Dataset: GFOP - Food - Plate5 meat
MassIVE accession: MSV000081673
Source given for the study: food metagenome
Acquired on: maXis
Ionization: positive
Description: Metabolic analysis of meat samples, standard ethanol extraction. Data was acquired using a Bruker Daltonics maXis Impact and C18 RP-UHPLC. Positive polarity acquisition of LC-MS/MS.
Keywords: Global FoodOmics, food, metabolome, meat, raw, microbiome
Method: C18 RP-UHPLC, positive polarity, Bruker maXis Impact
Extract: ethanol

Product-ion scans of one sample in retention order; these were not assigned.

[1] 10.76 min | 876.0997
strong (>30%): 171.1423 227.2057 873.6231 874.1241
medium (5-30%): 172.1454 183.1792 199.1758 228.2102 255.2374 283.2704 876.0927
weak (<5%): 133.0892 790.5237 873.0856

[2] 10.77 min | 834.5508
strong (>30%): 834.5507
medium (5-30%): 171.1421 227.2063
weak (<5%): 172.1469 183.1799 184.0779 199.1735 228.2095 255.2379 283.2708 778.8366 779.5046 832.0642 832.5587

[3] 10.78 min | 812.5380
strong (>30%): 812.5371
medium (5-30%): 171.1421 184.0773 227.2056
weak (<5%): 109.1040 133.0883 146.9840 172.1455 183.1826 185.0793 199.1754 228.2090 255.2357 810.6176

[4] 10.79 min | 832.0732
strong (>30%): 171.1413 227.2065
medium (5-30%): 172.1459 183.1788 184.0784 199.1750 228.2094 255.2382 829.5483
weak (<5%): 133.0899 746.4958 747.0023 828.5483 832.0740

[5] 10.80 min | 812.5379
strong (>30%): 812.5375
medium (5-30%): 171.1423 184.0771 227.2059
weak (<5%): 146.9857 172.1462 183.1791 185.0811 199.1741 228.2086 255.2381 629.5659 810.5451 810.6228

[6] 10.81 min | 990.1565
strong (>30%): 990.1555
medium (5-30%): 227.2048 255.2368 283.2688 311.3017 987.6751
weak (<5%): 133.0891 228.2085 256.2404 312.3058 902.0967 902.5994 987.1784 988.1528

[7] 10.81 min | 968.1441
strong (>30%): 968.1410
medium (5-30%): 227.2062 255.2391 283.2692 311.3018
weak (<5%): 133.0895 228.2104 256.2409 284.2722 312.3055 880.0813 965.1669 965.6517 966.1614

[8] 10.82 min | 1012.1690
strong (>30%): 1012.1691
medium (5-30%): 133.0891 227.2058 255.2372 283.2684 311.3025 924.1149 924.6185 925.1133 1009.6892
weak (<5%): 177.1165 312.3035 923.6118 1010.1727

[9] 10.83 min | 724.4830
strong (>30%): 724.4835
medium (5-30%): 227.2059 255.2388 283.2696
weak (<5%): 184.0775 228.2125 256.2384 284.2739 337.2813 339.3003 363.2972 667.4276 722.0057 722.5037

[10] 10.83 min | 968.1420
strong (>30%): 968.1421
medium (5-30%): 227.2063 255.2375 283.2699 311.3025
weak (<5%): 133.0891 228.2095 256.2402 312.3070 880.0883 880.5840 965.1608 965.6611 966.1566

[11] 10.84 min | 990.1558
strong (>30%): 990.1569
medium (5-30%): 227.2059 255.2375 283.2702 311.3018 312.3053 902.1033 902.6010 987.6811
weak (<5%): 133.0900 228.2103 903.1024 987.1817 988.1758

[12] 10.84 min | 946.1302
strong (>30%): 946.1290
medium (5-30%): 227.2059 255.2376 283.2701 311.3017
weak (<5%): 133.0888 177.1165 228.2092 284.2722 312.3058 858.0746 943.1465 943.6487 944.1511

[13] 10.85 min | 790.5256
strong (>30%): 184.0779 790.5226
medium (5-30%): 171.1425 185.0803 227.2061 787.6244
weak (<5%): 228.2090 605.5610 735.1404 786.6154 788.6276

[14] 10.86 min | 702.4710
strong (>30%): 702.4693
medium (5-30%): 227.2065 255.2374 283.2692
weak (<5%): 184.0795 228.2101 256.2407 284.2730 699.0109 699.4980 699.9901 700.4963

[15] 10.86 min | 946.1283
strong (>30%): 946.1282
medium (5-30%): 227.2060 255.2383 283.2704 311.3020
weak (<5%): 133.0885 228.2101 312.3051 858.0762 858.5727 943.1425 943.6519 944.1486 944.6163

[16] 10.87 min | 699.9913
strong (>30%): 227.2057 255.2373 283.2699
medium (5-30%): 228.2092 256.2419 284.2743 699.9910
weak (<5%): 133.0894 183.1784 199.1760 229.2115 696.7808 697.1302 697.4365

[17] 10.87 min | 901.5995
strong (>30%): 901.5999
medium (5-30%): 227.2061 255.2382 283.2694 311.3021
weak (<5%): 133.0900 228.2094 256.2427 284.2728 312.3056 814.0425 899.1236 899.6030 900.0973

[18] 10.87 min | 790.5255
strong (>30%): 184.0778 790.5239
medium (5-30%): 171.1427 185.0813 227.2053 787.6228
weak (<5%): 125.0031 255.2362 605.5674 734.8085 788.6260

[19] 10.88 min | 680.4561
strong (>30%): 680.4559
medium (5-30%): 227.2058 255.2383 283.2704
weak (<5%): 228.2087 256.2419 284.2742 677.9808 678.4822

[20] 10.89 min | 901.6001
strong (>30%): 901.5999
medium (5-30%): 227.2062 255.2383 283.2702 311.3019
weak (<5%): 133.0903 177.1155 228.2087 256.2419 284.2739 312.3055 481.2755 899.1174 899.6188

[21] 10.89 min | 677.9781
strong (>30%): 227.2063 255.2383 283.2707
medium (5-30%): 228.2090 256.2420 284.2723
weak (<5%): 95.0898 199.1751 283.2183 309.2829 435.2278 676.1061 676.4408 677.9809

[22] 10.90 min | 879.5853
strong (>30%): 879.5858
medium (5-30%): 227.2058 255.2383 283.2690 305.9869 311.3028
weak (<5%): 133.0892 177.1160 228.2087 256.2401 284.2728 312.3059 877.1063 877.6033

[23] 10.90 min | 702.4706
strong (>30%): 702.4722
medium (5-30%): 184.0767 199.1717 227.2071 255.2403 283.2695 284.2742 311.3011
weak (<5%): 228.2091 256.2437 337.2878 698.9980 699.4841

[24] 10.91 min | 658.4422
strong (>30%): 658.4427
medium (5-30%): 227.2062 255.2381 283.2703
weak (<5%): 228.2090 256.2396 284.2749

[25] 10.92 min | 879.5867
strong (>30%): 879.5853
medium (5-30%): 227.2059 255.2379 283.2697 311.3018
weak (<5%): 133.0899 228.2092 256.2409 284.2715 305.9856 312.3049 481.2750 877.1062 877.5967

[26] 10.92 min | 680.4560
strong (>30%): 680.4557
medium (5-30%): 199.1746 227.2052 255.2384 283.2705
weak (<5%): 184.0760 228.2143 284.2751 311.3003 312.3045 677.4493 678.4387 678.7807

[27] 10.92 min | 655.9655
strong (>30%): 227.2059 255.2386 283.2699
medium (5-30%): 228.2085 256.2418 284.2707
weak (<5%): 89.0638 95.0881 227.1571 239.2388 311.2973 619.4181 653.1049 653.4218

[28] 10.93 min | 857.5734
strong (>30%): 857.5713
medium (5-30%): 227.2057 255.2382 283.2693 311.3011
weak (<5%): 133.0885 228.2092 256.2404 284.2726 312.3064 481.2702 855.0828 855.5526 855.6041

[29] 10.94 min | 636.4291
strong (>30%): 636.4289
medium (5-30%): 227.2058 255.2381 283.2707
weak (<5%): 228.2101 256.2402 284.2740 391.2063

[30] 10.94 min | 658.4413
strong (>30%): 658.4416
medium (5-30%): 227.2062 283.2704
weak (<5%): 95.0874 199.1743 228.2097 255.2133 255.2388 284.2745 311.3028 312.3035 655.9025

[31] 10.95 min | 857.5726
strong (>30%): 857.5717
medium (5-30%): 227.2060 255.2384 283.2701 311.3020
weak (<5%): 133.0888 228.2091 256.2426 284.2742 312.3043 437.2466 481.2742 855.0937 855.5854

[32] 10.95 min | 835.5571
strong (>30%): 835.5585
medium (5-30%): 227.2057 255.2386 283.2695 311.3010
weak (<5%): 133.0904 184.0766 228.2097 256.2389 284.2737 312.3051 437.2486 833.5474 834.0443

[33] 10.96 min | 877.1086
strong (>30%): 227.2063 255.2375 283.2694 311.3018
medium (5-30%): 133.0901 228.2102 305.9864 312.3057 791.5359 792.0325 792.5375 873.0999 873.5947 874.0978

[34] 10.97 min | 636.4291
strong (>30%): 636.4283
medium (5-30%): 227.2059 283.2686
weak (<5%): 95.0892 111.0455 199.1740 228.2089 255.2374 268.3041 284.2736 311.3001 391.2063 633.4698

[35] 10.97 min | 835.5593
strong (>30%): 835.5575
medium (5-30%): 227.2060 255.2383 283.2703 311.3012
weak (<5%): 109.1052 133.0898 184.0783 228.2084 256.2404 284.2728 312.3067 437.2464 833.0850

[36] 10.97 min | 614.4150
strong (>30%): 614.4139
medium (5-30%): 227.2057
weak (<5%): 228.2074 255.2358 283.2709 284.2788

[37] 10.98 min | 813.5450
strong (>30%): 813.5447
medium (5-30%): 184.0772 227.2050 255.2373 283.2682 311.3020
weak (<5%): 133.0911 183.1792 228.2085 256.2421 284.2746 312.3053 437.2480 811.5282

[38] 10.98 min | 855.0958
strong (>30%): 227.2060 255.2389 283.2697 311.3004
medium (5-30%): 133.0891 177.1157 228.2085 256.2408 312.3053 437.2475 525.3053 769.5186 770.0172 770.5273

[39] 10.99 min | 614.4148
strong (>30%): 614.4147
medium (5-30%): 227.2068 283.2692
weak (<5%): 95.0889 199.1743 228.2133 255.2376 256.2391 284.2735 311.3047

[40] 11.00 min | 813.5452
strong (>30%): 813.5451
medium (5-30%): 184.0777 227.2052 255.2377 283.2697 311.3016
weak (<5%): 89.0627 133.0883 146.9868 228.2067 256.2411 284.2750 312.3054 811.5223

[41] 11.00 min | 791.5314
strong (>30%): 184.0775 791.5300
medium (5-30%): 227.2054 283.2695 311.3008
weak (<5%): 133.0890 146.9841 185.0816 228.2104 255.2392 312.3060 605.5683 733.5294 788.6336

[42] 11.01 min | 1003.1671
strong (>30%): 1003.1627
medium (5-30%): 171.1425 199.1738 227.2059 255.2374 309.2863 1000.6823
weak (<5%): 228.2094 256.2393 307.2679 835.5581 836.0570 1000.1819 1001.1840

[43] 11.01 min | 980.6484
strong (>30%): 227.2065 980.6483
medium (5-30%): 171.1422 199.1744 255.2384 978.6732
weak (<5%): 228.2083 307.2716 309.2863 813.5421 814.0446 893.0989 902.1002 978.1701

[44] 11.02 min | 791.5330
strong (>30%): 184.0779 791.5315
medium (5-30%): 227.2062 311.3037
weak (<5%): 146.9851 185.0817 228.2097 255.2384 283.2707 312.3047 605.5710 733.5314 735.5449 788.6271

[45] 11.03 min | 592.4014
strong (>30%): 592.4008
weak (<5%): 227.2007 283.2721 589.4265

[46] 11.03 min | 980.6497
strong (>30%): 980.6488
medium (5-30%): 171.1420 199.1748 227.2059 255.2376 978.1705
weak (<5%): 133.0879 228.2087 307.2722 309.2863 813.5460 814.0466 893.5944 978.6798

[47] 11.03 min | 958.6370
strong (>30%): 227.2066 958.6360
medium (5-30%): 171.1420 199.1749 255.2375 956.6583
weak (<5%): 200.1777 228.2094 307.2694 309.2874 791.5367 879.5878 880.0935 956.1566

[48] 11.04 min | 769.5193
strong (>30%): 184.0776 769.5193
medium (5-30%): 227.2050 311.3006
weak (<5%): 185.0814 255.2387 283.2680 627.5493 767.1615

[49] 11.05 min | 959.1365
strong (>30%): 959.1358
medium (5-30%): 171.1419 199.1744 227.2059 255.2381
weak (<5%): 228.2093 256.2428 307.2703 309.2857 791.5323 792.0313 956.1622 956.6528 957.1558

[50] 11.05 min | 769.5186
strong (>30%): 184.0777 769.5176
medium (5-30%): 227.2064 311.3011
weak (<5%): 185.0802 255.2367 283.2710 627.5497 707.5222

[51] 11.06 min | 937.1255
strong (>30%): 937.1229
medium (5-30%): 171.1428 199.1744 227.2060 255.2389
weak (<5%): 228.2093 307.2701 309.2863 857.5740 858.0677 934.1448 934.6453 935.1408 935.6149

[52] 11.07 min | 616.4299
strong (>30%): 540.0195 614.4142 614.9183 616.4296
medium (5-30%): 227.2080 269.9456 283.2722 311.2991 331.9627 413.9888 415.9821 476.0080 478.0039 558.0257

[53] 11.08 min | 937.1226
strong (>30%): 937.1225
medium (5-30%): 171.1419 199.1741 227.2059 255.2377
weak (<5%): 133.0901 183.1792 228.2095 256.2380 307.2684 309.2850 934.1508 934.6413 935.1467

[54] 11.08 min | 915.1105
strong (>30%): 915.1085
medium (5-30%): 199.1739 227.2061 255.2386
weak (<5%): 171.1419 200.1787 228.2085 307.2708 309.2869 835.5588 836.0621 912.1248 912.6274 913.1254

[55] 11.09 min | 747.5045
strong (>30%): 184.0777 747.5048
medium (5-30%): 185.0808 227.2066 255.2366 311.3020 744.6134 745.5969
weak (<5%): 109.1058 283.2708 603.5503

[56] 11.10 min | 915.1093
strong (>30%): 915.1093
medium (5-30%): 171.1430 199.1735 227.2056 255.2381
weak (<5%): 133.0892 183.1799 200.1783 228.2093 307.2693 309.2872 912.1269 912.6312 913.1172

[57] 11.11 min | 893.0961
strong (>30%): 893.0958
medium (5-30%): 199.1740 227.2066 255.2378
weak (<5%): 171.1424 183.1788 200.1789 228.2091 309.2888 813.5470 814.0528 890.1128 890.6151 891.1162

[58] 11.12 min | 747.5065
strong (>30%): 184.0780 747.5033
weak (<5%): 185.0804 227.2058 255.2384 283.2687 311.3034 744.6152 745.5298 745.6121

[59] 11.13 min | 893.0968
strong (>30%): 893.0956
medium (5-30%): 171.1423 199.1746 227.2062 255.2381
weak (<5%): 183.1798 228.2095 256.2417 307.2717 309.2850 890.1230 890.6173 891.1087 891.5804

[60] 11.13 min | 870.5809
strong (>30%): 870.5800
medium (5-30%): 199.1741 227.2065
weak (<5%): 171.1419 183.1793 200.1761 228.2089 255.2378 307.2690 309.2852 791.5350 792.0330 868.0933 868.5916

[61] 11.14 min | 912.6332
strong (>30%): 171.1425 199.1744 227.2066 255.2382
medium (5-30%): 133.0896 172.1434 228.2092 256.2440 307.2731 309.2849 826.5549 827.0569 827.5593 912.6238

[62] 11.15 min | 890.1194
strong (>30%): 171.1422 199.1744 227.2066 255.2385
medium (5-30%): 133.0902 172.1463 183.1789 228.2090 256.2407 309.2867 804.5388 890.1232
weak (<5%): 307.2728 887.0942

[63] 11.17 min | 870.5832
strong (>30%): 870.5808
medium (5-30%): 199.1737 227.2061 255.2394
weak (<5%): 155.1461 171.1414 183.1785 200.1759 228.2101 256.2409 307.2703 309.2853 868.1011 868.5998

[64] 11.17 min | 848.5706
strong (>30%): 848.5679
medium (5-30%): 199.1751 227.2066 255.2379
weak (<5%): 133.0874 171.1424 183.1785 200.1749 228.2075 307.2696 309.2884 782.5882 846.0854 846.5958

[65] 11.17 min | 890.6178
strong (>30%): 171.1429 227.2059 255.2381
medium (5-30%): 133.0885 199.1750 228.2096 256.2412 307.2709 309.2859 804.5356 805.0378 890.6262
weak (<5%): 183.1798 887.5619

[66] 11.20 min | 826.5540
strong (>30%): 826.5544
medium (5-30%): 199.1751 227.2063
weak (<5%): 95.0863 171.1416 183.1822 228.2089 255.2395 309.2858 310.2927 773.8417 774.1838 824.0760 824.5411

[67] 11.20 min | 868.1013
strong (>30%): 171.1423 199.1749 227.2073 255.2380
medium (5-30%): 183.1799 228.2107 256.2400 283.2710 307.2660 309.2867 782.5235 868.0999
weak (<5%): 133.0880 866.5218

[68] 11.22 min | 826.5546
strong (>30%): 826.5536
medium (5-30%): 227.2062
weak (<5%): 171.1425 172.1471 199.1746 200.1790 228.2094 255.2366 309.2864 768.1700 773.5085 773.8444 774.1724 824.5767

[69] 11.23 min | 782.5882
strong (>30%): 146.9855 184.0781 599.5179 723.5133 782.5877
medium (5-30%): 227.2076 575.5181 577.5348 578.5378 597.4990 600.5186 721.4952 724.5151 780.5739

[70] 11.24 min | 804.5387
strong (>30%): 804.5399
medium (5-30%): 199.1731 227.2053 255.2364
weak (<5%): 95.0885 146.9851 171.1415 184.0787 228.2079 309.2891 603.5522 625.5301 749.5250 802.8592

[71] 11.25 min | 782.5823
strong (>30%): 146.9858 184.0775 599.5149 723.5118 782.5833
medium (5-30%): 227.2051 577.5355 578.5397 597.4989 600.5198 721.5013 722.4964 724.5173 780.5720

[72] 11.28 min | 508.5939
strong (>30%): 508.5954
weak (<5%): 506.5835

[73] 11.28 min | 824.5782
strong (>30%): 171.1422 227.2054 255.2361
medium (5-30%): 184.0793 199.1759 228.2090 743.0291 767.5008 767.8280 768.1647 773.4960 773.8375 821.5438 824.5696

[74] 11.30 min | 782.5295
strong (>30%): 146.9859 184.0785 723.5116 782.5270
medium (5-30%): 227.2079 577.5337 578.5385 597.5024 598.5024 599.5177 600.5204 721.5019 724.5109 780.5746

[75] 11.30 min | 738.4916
strong (>30%): 738.4984
medium (5-30%): 184.0790 227.2066 283.2729 309.2878 311.3028
weak (<5%): 228.2095 255.2412 310.2913 312.3008 735.4879 735.8198 736.1536 736.4995

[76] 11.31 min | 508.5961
strong (>30%): 508.5947
medium (5-30%): 506.5789

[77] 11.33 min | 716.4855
strong (>30%): 716.4862
medium (5-30%): 227.2060 255.2380 283.2715 311.3033 714.8024
weak (<5%): 228.2079 312.3101 339.2921 712.8175 713.1540 713.4626 714.0059 714.1724

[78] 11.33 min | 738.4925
strong (>30%): 738.4906
medium (5-30%): 184.0780 227.2067 309.2858 310.2927 311.3035 735.4736 736.1706 736.4872
weak (<5%): 255.2376 569.3213 672.6439 683.7919 735.8114

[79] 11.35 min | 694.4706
strong (>30%): 694.4721
medium (5-30%): 227.2073 255.2368 283.2710 309.2870 311.3029
weak (<5%): 228.2109 284.2766 310.2907 312.3083 691.4601 691.7935 692.1172 692.4864

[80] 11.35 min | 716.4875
strong (>30%): 716.4875
medium (5-30%): 227.2052 311.3033 714.8002
weak (<5%): 228.2095 283.2722 309.2833 312.3051 339.3022 694.1246 713.1550 713.4953 713.9836 714.5095

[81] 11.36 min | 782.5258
strong (>30%): 146.9860 184.0778 599.5165 723.5111 782.5251
medium (5-30%): 309.2864 577.5350 578.5383 597.5005 600.5251 721.5027 722.5006 724.5140 780.5749

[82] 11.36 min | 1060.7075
strong (>30%): 227.2070 1060.7090
medium (5-30%): 228.2119 255.2395 309.2888 981.6569 982.1596 1058.7317
weak (<5%): 199.1746 973.1532 982.6663 1029.6908 1030.1969 1058.2289

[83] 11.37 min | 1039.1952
strong (>30%): 227.2065 1039.1960
medium (5-30%): 228.2077 309.2855 959.6471 960.1469 1036.7159
weak (<5%): 255.2386 960.6501 1008.1752 1036.2200 1037.1771 1037.2091 1037.6770

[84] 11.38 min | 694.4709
strong (>30%): 694.4719
medium (5-30%): 227.2077 309.2872 311.3009
weak (<5%): 228.2092 255.2358 283.2682 310.2907 312.3045 691.4738 691.7889 692.1276 692.4813 692.6396

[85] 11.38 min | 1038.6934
strong (>30%): 227.2066 1038.6948
medium (5-30%): 228.2100 255.2380 959.6418 960.1479 1036.2147 1036.7173
weak (<5%): 199.1746 309.2882 960.6526 1007.6760 1008.1728 1008.6775

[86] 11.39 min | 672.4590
strong (>30%): 672.4608
medium (5-30%): 227.2092 255.2391 283.2707 311.3025
weak (<5%): 256.2448 284.2716 312.3057 669.1255 669.3501 669.4589 669.6361 670.4531 670.7824

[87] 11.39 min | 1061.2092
strong (>30%): 227.2064 1061.2087
medium (5-30%): 228.2096 309.2885 973.6551 981.6551 982.1614 1029.6876 1030.1915 1058.7305 1059.2271 1059.6931
weak (<5%): 982.6606 1058.2290

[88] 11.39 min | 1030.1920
strong (>30%): 309.2868 1030.1902
medium (5-30%): 227.2069 310.2907 942.1371 1026.1833 1026.6837
weak (<5%): 133.0882 942.6396 950.6437 951.1448 995.1714 1027.1903 1027.7108

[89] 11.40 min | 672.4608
strong (>30%): 672.4600
medium (5-30%): 227.2056 311.3027
weak (<5%): 228.2086 255.2383 283.2680 309.2820 312.3040 313.3155 648.4783 669.1230 669.4163 669.4577 670.7848

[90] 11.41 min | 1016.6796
strong (>30%): 227.2071 1016.6800
medium (5-30%): 228.2106 309.2883 1014.2029
weak (<5%): 133.0900 199.1745 255.2387 937.6342 938.1283 938.6381 985.6608 986.1576 1014.6951

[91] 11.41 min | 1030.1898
strong (>30%): 309.2870 1030.1904
medium (5-30%): 227.2058 310.2907
weak (<5%): 133.0897 942.6432 950.6393 994.6666 995.1675 995.6688 1026.1760 1026.6917 1027.2003 1027.7144
